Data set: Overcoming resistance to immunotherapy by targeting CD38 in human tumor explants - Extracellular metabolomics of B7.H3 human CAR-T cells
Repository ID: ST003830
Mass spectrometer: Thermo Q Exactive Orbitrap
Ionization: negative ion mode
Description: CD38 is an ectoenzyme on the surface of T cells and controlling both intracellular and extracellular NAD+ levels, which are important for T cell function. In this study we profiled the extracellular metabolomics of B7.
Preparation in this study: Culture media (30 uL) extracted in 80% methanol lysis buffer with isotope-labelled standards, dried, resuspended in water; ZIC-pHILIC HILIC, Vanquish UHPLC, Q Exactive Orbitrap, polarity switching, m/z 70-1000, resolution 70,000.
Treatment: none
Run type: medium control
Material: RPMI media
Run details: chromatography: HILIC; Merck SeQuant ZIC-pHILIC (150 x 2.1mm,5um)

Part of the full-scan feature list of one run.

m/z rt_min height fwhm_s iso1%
183.112 14.09 3.2e6 18 -
195.086 14.10 3.7e6 37 9
94.980 14.12 2.2e7 32 -
101.024 14.12 4.2e6 78 -
154.947 14.32 3.1e6 42 -
172.958 14.34 1.0e7 68 -
94.980 14.39 2.0e7 13 -
272.883 14.76 6.5e6 40 -
195.905 14.76 3.0e6 31 8
194.906 14.78 1.7e7 38 -
94.980 15.08 1.8e7 14 -
94.980 15.20 1.7e7 14 -
254.981 15.49 3.0e6 13 7
94.980 15.55 1.7e7 17 -
94.980 15.67 1.7e7 19 -
94.980 15.92 1.6e7 12 -
94.980 16.79 1.6e7 5 -
94.980 16.95 1.6e7 11 -
100.985 17.31 5.0e6 6 -
94.980 17.37 1.5e7 13 -
80.012 17.41 4.1e6 5 -
144.975 17.48 6.8e6 7 3
94.980 17.52 1.1e7 10 -
144.975 17.56 1.3e7 5 -
335.899 17.64 8.8e6 29 -
229.935 17.64 6.5e6 32 -
707.772 17.64 3.0e6 24 -
140.978 17.66 2.2e7 18 2
202.952 17.66 1.4e7 32 -
80.012 17.66 1.1e7 15 -
441.863 17.66 4.9e6 29 -
402.872 17.66 4.7e6 30 -
696.773 17.66 4.7e6 13 -
560.316 17.66 4.5e6 24 -
269.927 17.66 3.2e6 31 -
632.793 17.67 2.8e7 23 10
272.921 17.67 7.1e6 32 -
683.441 17.67 6.5e6 22 -
754.085 17.67 6.0e6 21 -
760.756 17.67 3.1e6 23 -
718.762 17.69 4.4e7 23 11
665.779 17.69 3.6e7 24 10
184.968 17.69 2.9e7 38 3
579.810 17.69 1.5e7 23 10
368.383 17.69 8.3e6 29 9
686.279 17.69 5.7e6 22 17
895.370 17.69 4.5e6 20 -
145.983 17.69 3.4e6 34 -
295.405 17.69 2.9e6 26 -
400.867 17.71 2.8e8 29 5
334.896 17.71 2.2e8 30 -
294.903 17.71 1.3e8 30 4
347.885 17.71 1.1e8 26 5
367.882 17.71 1.0e8 26 -
612.797 17.71 8.2e7 25 -
506.831 17.71 6.2e7 29 -
824.727 17.71 5.4e7 24 -
546.823 17.71 4.4e7 26 6
771.746 17.71 2.1e7 23 -
144.975 17.71 1.9e7 12 4
314.899 17.71 1.1e7 26 -
652.790 17.71 7.6e6 26 14
526.827 17.71 7.4e6 25 -
732.093 17.71 6.4e6 21 -
666.281 17.71 6.2e6 21 11
950.689 17.71 6.1e6 20 -
613.299 17.71 4.8e6 24 -
230.935 17.71 4.2e6 32 -
268.924 17.73 1.3e8 31 -
166.957 17.73 3.2e7 18 -
312.914 17.73 3.0e7 31 -
559.814 17.73 2.9e7 24 9
930.691 17.73 2.8e7 23 12
791.742 17.73 1.7e7 23 -
94.980 17.73 1.0e7 6 -
772.248 17.73 4.3e6 18 66
100.985 17.75 7.0e7 25 -
188.939 17.75 6.8e7 34 -
738.758 17.75 2.4e7 23 14
206.949 17.75 2.2e7 34 -
453.849 17.75 1.2e7 25 7
401.369 17.75 1.0e7 25 -
908.708 17.75 9.7e6 22 12
802.740 17.75 7.8e6 21 -
96.988 17.75 7.0e6 38 -
480.852 17.75 6.6e6 26 7
838.060 17.75 5.7e6 20 -
484.850 17.75 5.6e6 29 12
983.674 17.75 4.8e6 22 17
633.295 17.75 4.6e6 24 65
970.685 17.75 3.6e6 24 -
864.720 17.75 3.3e6 24 20
944.024 17.75 3.1e6 9 -
162.960 17.77 2.9e8 34 1
228.931 17.77 2.7e8 32 -
440.860 17.77 1.1e8 29 -
122.967 17.77 6.7e7 34 -
685.777 17.77 3.0e7 23 11
844.725 17.77 1.3e7 21 17
897.706 17.77 1.0e7 21 -
877.710 17.77 1.0e7 22 -
789.406 17.77 6.5e6 20 -
860.050 17.77 6.0e6 17 -
873.381 17.77 6.0e6 17 -
758.756 17.77 4.6e6 24 19
246.942 17.77 4.3e6 32 -
739.260 17.77 4.1e6 23 79
792.243 17.77 3.3e6 22 78
825.228 17.77 3.1e6 21 -
348.387 17.79 9.2e6 26 64
613.801 17.79 7.1e6 24 30
719.264 17.79 6.5e6 21 12
767.416 17.79 5.2e6 17 -
507.835 17.79 3.6e6 29 -
368.884 17.81 6.6e6 24 -
336.900 17.81 4.8e6 30 -
442.864 17.81 3.4e6 29 -
825.730 17.83 5.5e6 23 -
80.012 17.87 1.1e7 14 -
100.985 17.90 6.1e7 9 -
620.784 17.98 4.6e6 8 21
673.768 17.98 4.5e6 8 14
640.780 17.98 4.1e6 7 12
693.764 17.98 3.8e6 8 18
726.749 17.98 3.7e6 8 14
408.854 18.00 1.3e7 9 11
355.872 18.00 1.1e7 9 12
375.869 18.00 1.1e7 10 9
522.805 18.00 1.1e7 11 7
628.771 18.00 8.3e6 9 13
562.799 18.00 6.6e6 10 -
840.703 18.00 4.4e6 8 11
138.941 18.00 4.0e6 5 -
734.736 18.00 4.0e6 8 16
567.801 18.00 3.2e6 8 19
94.980 18.02 1.3e7 17 -
80.012 18.04 1.7e7 11 -
244.905 18.08 5.4e7 14 2
310.877 18.08 4.0e7 12 4
416.841 18.08 3.4e7 11 6
350.870 18.08 3.4e7 13 4
456.834 18.08 1.5e7 11 4
363.859 18.08 5.5e6 6 13
284.898 18.08 5.1e6 13 -
424.828 18.08 4.1e6 7 20
383.856 18.08 3.9e6 9 14
644.745 18.08 3.9e6 8 17
95.986 18.08 3.5e6 6 -
578.773 18.08 3.4e6 7 -
472.808 18.10 8.7e6 8 5
538.779 18.10 6.1e6 8 -
432.815 18.12 1.7e7 9 7
204.913 18.13 4.7e7 13 2
178.934 18.13 4.0e7 13 1
326.851 18.13 2.4e7 13 4
366.844 18.13 1.9e7 10 3
138.941 18.13 1.7e7 15 1
182.931 18.13 1.5e7 16 2
448.789 18.13 7.9e6 12 5
488.782 18.13 4.7e6 12 5
246.903 18.13 3.8e6 13 -
262.877 18.13 3.5e6 14 -
554.754 18.13 3.4e6 10 7
260.879 18.15 2.6e7 15 -
382.818 18.15 7.9e6 14 4
200.942 18.15 4.5e6 21 -
194.908 18.19 5.1e6 14 -
342.825 18.21 9.0e6 14 -
464.763 18.21 3.1e6 14 6
220.887 18.23 2.8e7 16 2
116.959 18.25 2.1e7 21 1
139.975 18.25 1.0e7 22 -
160.949 18.25 8.6e6 22 -
276.853 18.25 8.2e6 14 3
236.861 18.25 7.4e6 12 2
95.986 18.25 6.8e6 19 -
198.905 18.25 3.9e6 19 -
94.980 18.29 1.3e7 18 -
94.981 18.52 1.3e7 5 -
94.980 18.74 1.4e7 16 -
94.980 19.08 1.5e7 34 -
94.980 19.48 1.5e7 13 -
